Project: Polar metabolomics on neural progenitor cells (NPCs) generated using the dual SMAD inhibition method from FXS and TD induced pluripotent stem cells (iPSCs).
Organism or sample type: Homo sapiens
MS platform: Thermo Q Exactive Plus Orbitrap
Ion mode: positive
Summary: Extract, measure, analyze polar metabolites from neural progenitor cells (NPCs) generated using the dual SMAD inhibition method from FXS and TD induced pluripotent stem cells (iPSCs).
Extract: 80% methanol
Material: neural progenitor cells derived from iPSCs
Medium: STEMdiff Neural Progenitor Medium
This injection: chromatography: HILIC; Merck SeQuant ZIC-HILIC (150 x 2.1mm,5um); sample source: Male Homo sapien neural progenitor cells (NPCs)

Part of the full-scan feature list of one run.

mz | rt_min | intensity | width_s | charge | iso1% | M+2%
83.086 | 4.24 | 1.1e5 | 37 | - | - | -
253.158 | 4.24 | 8.9e4 | 11 | - | - | -
123.011 | 4.24 | 8.8e4 | 10 | - | - | -
198.112 | 4.24 | 5.7e4 | 10 | - | - | -
902.467 | 4.26 | 3.6e5 | 11 | 1 | 46 | -
261.075 | 4.26 | 2.2e5 | 28 | - | - | -
708.296 | 4.26 | 1.4e5 | 16 | - | - | -
702.288 | 4.26 | 1.2e5 | 17 | - | - | -
282.053 | 4.26 | 9.4e4 | 30 | - | - | -
89.060 | 4.26 | 7.9e4 | 77 | - | - | -
236.149 | 4.26 | 7.4e4 | 18 | - | - | -
289.256 | 4.26 | 7.1e4 | 8 | - | - | -
73.814 | 4.26 | 5.8e4 | 6 | - | - | -
683.306 | 4.29 | 5.5e5 | 11 | 2 | 57 | -
688.311 | 4.29 | 5.2e5 | 17 | 1 | 30 | -
295.205 | 4.29 | 3.6e5 | 18 | - | - | -
220.516 | 4.29 | 1.4e5 | 17 | - | - | -
294.184 | 4.29 | 1.1e5 | 13 | - | - | -
159.149 | 4.29 | 1.1e5 | 16 | - | - | -
100.824 | 4.29 | 9.8e4 | 10 | - | - | -
326.182 | 4.29 | 9.6e4 | 21 | - | - | -
190.050 | 4.29 | 9.5e4 | 21 | - | - | -
213.094 | 4.29 | 5.9e4 | 24 | - | - | -
280.169 | 4.31 | 2.0e5 | 24 | - | - | -
392.221 | 4.31 | 2.0e5 | 20 | - | - | -
108.056 | 4.31 | 1.8e5 | 171 | - | - | -
222.151 | 4.31 | 1.7e5 | 18 | - | - | -
222.136 | 4.31 | 1.6e5 | 18 | - | - | -
223.732 | 4.31 | 1.3e5 | 17 | - | - | -
142.086 | 4.31 | 1.2e5 | 100 | - | - | -
114.128 | 4.31 | 1.2e5 | 30 | - | - | -
167.118 | 4.31 | 1.0e5 | 34 | - | - | -
141.102 | 4.31 | 8.5e4 | 85 | - | - | -
220.169 | 4.31 | 7.8e4 | 18 | - | - | -
441.226 | 4.33 | 4.4e5 | 13 | 1 | 19 | -
222.095 | 4.33 | 2.0e5 | 13 | - | - | -
222.140 | 4.33 | 1.3e5 | 24 | - | - | -
72.045 | 4.33 | 1.2e5 | 66 | - | - | -
362.211 | 4.33 | 1.2e5 | 34 | - | - | -
130.050 | 4.33 | 1.1e5 | 37 | - | - | -
453.210 | 4.33 | 6.6e4 | 11 | - | - | -
399.236 | 4.33 | 6.2e4 | 11 | - | - | -
285.124 | 4.36 | 4.1e5 | 25 | - | - | -
201.196 | 4.36 | 2.2e5 | 44 | - | - | -
178.035 | 4.36 | 1.2e5 | 41 | - | - | -
677.296 | 4.36 | 7.7e4 | 18 | - | - | -
138.128 | 4.36 | 6.8e4 | 17 | - | - | -
220.085 | 4.38 | 4.2e5 | 13 | - | - | -
220.148 | 4.38 | 2.5e5 | 4 | - | - | -
222.083 | 4.38 | 2.4e5 | 23 | - | - | -
218.539 | 4.38 | 1.8e5 | 21 | - | - | -
221.713 | 4.38 | 1.7e5 | 17 | - | - | -
98.097 | 4.38 | 1.3e5 | 18 | - | - | -
110.060 | 4.38 | 1.1e5 | 40 | - | - | -
321.220 | 4.38 | 1.0e5 | 21 | - | - | -
137.059 | 4.38 | 8.8e4 | 13 | - | - | -
158.118 | 4.38 | 8.2e4 | 7 | - | - | -
126.091 | 4.38 | 7.9e4 | 135 | - | - | -
269.211 | 4.38 | 6.7e4 | 6 | - | - | -
83.049 | 4.38 | 6.5e4 | 20 | - | - | -
251.069 | 4.40 | 3.0e5 | 18 | - | - | -
220.136 | 4.40 | 2.6e5 | 17 | - | - | -
220.153 | 4.40 | 2.4e5 | 20 | - | - | -
134.118 | 4.40 | 2.4e5 | 16 | - | - | -
357.170 | 4.40 | 1.9e5 | 13 | - | - | -
485.190 | 4.40 | 1.2e5 | 16 | - | - | -
128.144 | 4.40 | 9.7e4 | 60 | - | - | -
151.087 | 4.40 | 9.2e4 | 90 | - | - | -
155.107 | 4.40 | 8.8e4 | 18 | - | - | -
182.092 | 4.40 | 8.8e4 | 134 | - | - | -
243.097 | 4.40 | 8.1e4 | 17 | - | - | -
212.103 | 4.43 | 2.7e5 | 23 | - | - | -
143.154 | 4.43 | 2.6e5 | 25 | - | - | -
98.024 | 4.43 | 2.4e5 | 13 | - | - | -
447.214 | 4.43 | 2.0e5 | 14 | - | - | -
567.182 | 4.43 | 9.0e4 | 11 | - | - | -
160.043 | 4.43 | 7.8e4 | 38 | - | - | -
176.143 | 4.43 | 7.5e4 | 28 | - | - | -
461.197 | 4.43 | 7.4e4 | 10 | - | - | -
113.060 | 4.43 | 7.4e4 | 28 | - | - | -
323.095 | 4.45 | 3.1e5 | 17 | - | - | -
176.038 | 4.45 | 2.3e5 | 18 | - | - | -
488.186 | 4.45 | 2.3e5 | 10 | - | - | -
244.104 | 4.45 | 2.0e5 | 14 | - | - | -
174.112 | 4.45 | 1.6e5 | 24 | - | - | -
160.097 | 4.45 | 1.4e5 | 30 | - | - | -
265.176 | 4.45 | 1.4e5 | 16 | - | - | -
469.196 | 4.45 | 1.4e5 | 14 | - | - | -
291.172 | 4.45 | 1.2e5 | 13 | - | - | -
204.123 | 4.45 | 1.1e5 | 23 | - | - | -
145.134 | 4.45 | 1.0e5 | 115 | - | - | -
400.244 | 4.45 | 8.5e4 | 93 | - | - | -
132.121 | 4.45 | 8.2e4 | 81 | - | - | -
232.076 | 4.45 | 8.0e4 | 10 | - | - | -
122.060 | 4.45 | 7.8e4 | 36 | - | - | -
492.272 | 4.45 | 6.6e4 | 8 | - | - | -
187.144 | 4.45 | 6.6e4 | 14 | - | - | -
207.124 | 4.45 | 6.4e4 | 11 | - | - | -
163.086 | 4.45 | 5.7e4 | 16 | - | - | -
277.128 | 4.45 | 5.5e4 | 27 | - | - | -
